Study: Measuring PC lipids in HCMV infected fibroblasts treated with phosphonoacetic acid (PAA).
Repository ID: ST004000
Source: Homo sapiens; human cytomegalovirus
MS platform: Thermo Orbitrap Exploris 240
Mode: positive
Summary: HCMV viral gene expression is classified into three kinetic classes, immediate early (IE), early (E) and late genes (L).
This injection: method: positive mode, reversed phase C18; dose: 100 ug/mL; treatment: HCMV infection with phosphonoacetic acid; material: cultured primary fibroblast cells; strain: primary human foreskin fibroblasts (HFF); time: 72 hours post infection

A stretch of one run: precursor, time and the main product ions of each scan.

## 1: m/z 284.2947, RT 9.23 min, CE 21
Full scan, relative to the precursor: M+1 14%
284.057 1
284.295 100

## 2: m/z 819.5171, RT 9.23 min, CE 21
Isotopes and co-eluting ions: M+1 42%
156.175 30
184.073 100
185.077 29
429.241 29
441.450 17
530.160 15
634.586 38
768.890 21

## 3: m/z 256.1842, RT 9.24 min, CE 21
88.076 1
194.009 6
256.184 100

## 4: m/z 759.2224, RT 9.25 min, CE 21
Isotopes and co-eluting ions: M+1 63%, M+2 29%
149.044 7
184.073 100
221.085 6
281.051 10
299.062 21
300.063 8
355.071 6
359.030 8
360.029 7
416.037 9
429.086 5
503.109 5
504.109 6
759.222 97

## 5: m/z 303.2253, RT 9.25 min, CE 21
86.951 10
91.117 10
102.128 100
105.950 9
153.906 10
237.134 12

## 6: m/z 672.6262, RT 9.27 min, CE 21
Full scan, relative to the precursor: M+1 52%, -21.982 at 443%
672.626 100

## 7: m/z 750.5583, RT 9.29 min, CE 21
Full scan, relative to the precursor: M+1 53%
88.112 100
750.558 53

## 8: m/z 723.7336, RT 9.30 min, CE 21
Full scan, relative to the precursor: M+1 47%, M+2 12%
211.951 8
264.269 46
265.272 32
283.282 9
410.084 8
441.488 8
482.573 8
582.423 8
609.397 22
615.624 10
632.634 11
633.636 100
651.647 30
665.457 22

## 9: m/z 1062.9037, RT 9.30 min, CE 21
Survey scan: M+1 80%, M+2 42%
413.266 18
672.626 100
673.629 7
1062.904 7

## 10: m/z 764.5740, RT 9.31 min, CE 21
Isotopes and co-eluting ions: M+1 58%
102.128 100
764.574 40

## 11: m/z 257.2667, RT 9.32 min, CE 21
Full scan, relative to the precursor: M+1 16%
105.052 1
125.015 1
195.012 3
196.005 1
221.042 1
257.267 100

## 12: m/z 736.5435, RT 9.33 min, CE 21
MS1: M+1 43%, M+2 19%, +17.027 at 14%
88.112 2
152.833 2
184.074 2
189.116 2
232.050 2
279.246 2
495.261 4
551.327 10
607.393 13
663.453 12
736.542 100

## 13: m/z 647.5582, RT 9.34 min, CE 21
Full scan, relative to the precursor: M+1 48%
647.558 100

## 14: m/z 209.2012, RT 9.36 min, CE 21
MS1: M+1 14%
149.023 5
167.034 1
209.201 100

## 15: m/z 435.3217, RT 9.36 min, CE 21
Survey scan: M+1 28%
58.055 23
60.984 22
84.013 23
133.933 20
153.835 20
261.281 22
266.861 21
288.856 21
292.873 21
367.772 23
384.908 22
424.479 26
435.323 100

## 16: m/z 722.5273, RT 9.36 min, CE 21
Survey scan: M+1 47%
96.922 2
184.072 2
209.811 2
357.118 2
495.266 12
551.329 22
582.902 2
605.464 2
607.391 30
619.477 2
663.453 33
702.056 2
722.527 100

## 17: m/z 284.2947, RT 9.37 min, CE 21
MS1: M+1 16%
284.056 1
284.295 100

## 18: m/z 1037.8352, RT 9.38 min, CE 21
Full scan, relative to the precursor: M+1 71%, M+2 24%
301.141 3
413.266 100
414.270 4
647.558 53
648.561 4
1037.834 5

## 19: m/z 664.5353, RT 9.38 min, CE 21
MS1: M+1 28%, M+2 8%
439.206 1
440.207 3
495.266 10
496.269 26
507.054 1
513.855 1
551.329 8
552.332 31
553.335 1
607.390 3
608.394 26
609.396 1
646.649 2
664.536 100

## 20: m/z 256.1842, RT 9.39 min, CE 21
88.076 1
125.107 1
194.009 5
256.184 100

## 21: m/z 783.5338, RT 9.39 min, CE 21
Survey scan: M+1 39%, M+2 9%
158.964 3
647.558 100
648.561 6
783.531 9

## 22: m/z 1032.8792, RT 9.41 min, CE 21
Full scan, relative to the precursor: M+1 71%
172.007 20
203.086 100
299.018 20
326.894 20
582.920 20
598.581 18
766.744 22
836.953 22

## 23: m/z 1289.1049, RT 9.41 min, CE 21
234.910 76
444.320 79
610.005 81
634.566 84
663.529 99
1052.308 74
1228.805 78
1278.792 100

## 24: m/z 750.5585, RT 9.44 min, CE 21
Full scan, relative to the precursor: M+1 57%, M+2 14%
88.112 100
750.558 60

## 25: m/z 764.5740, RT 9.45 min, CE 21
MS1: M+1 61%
102.128 100
764.574 40

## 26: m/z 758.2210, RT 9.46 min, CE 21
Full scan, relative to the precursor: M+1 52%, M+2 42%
149.045 6
184.073 41
221.085 7
225.043 3
239.095 5
281.050 11
299.061 27
341.018 9
355.069 13
359.028 11
415.035 13
429.089 11
503.107 8
758.222 100

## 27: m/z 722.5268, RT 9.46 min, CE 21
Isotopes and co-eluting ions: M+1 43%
88.112 11
92.070 11
359.295 10
388.294 10
476.688 10
495.264 12
496.268 14
551.328 17
552.331 56
607.390 19
608.394 100
664.457 98

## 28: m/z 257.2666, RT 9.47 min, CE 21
62.086 1
76.001 1
88.908 1
143.886 1
189.964 1
195.013 2
196.005 1
247.194 1
257.267 100

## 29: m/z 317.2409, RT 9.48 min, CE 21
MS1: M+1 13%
57.009 10
79.014 13
102.128 100
169.873 13
175.176 11
224.782 11

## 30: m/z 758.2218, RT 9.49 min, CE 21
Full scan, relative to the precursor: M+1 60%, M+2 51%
149.045 8
184.073 100
221.084 6
281.051 13
299.061 33
300.062 8
341.019 7
355.070 10
359.029 8
415.035 7
416.037 7
429.089 7
430.087 8
504.110 9
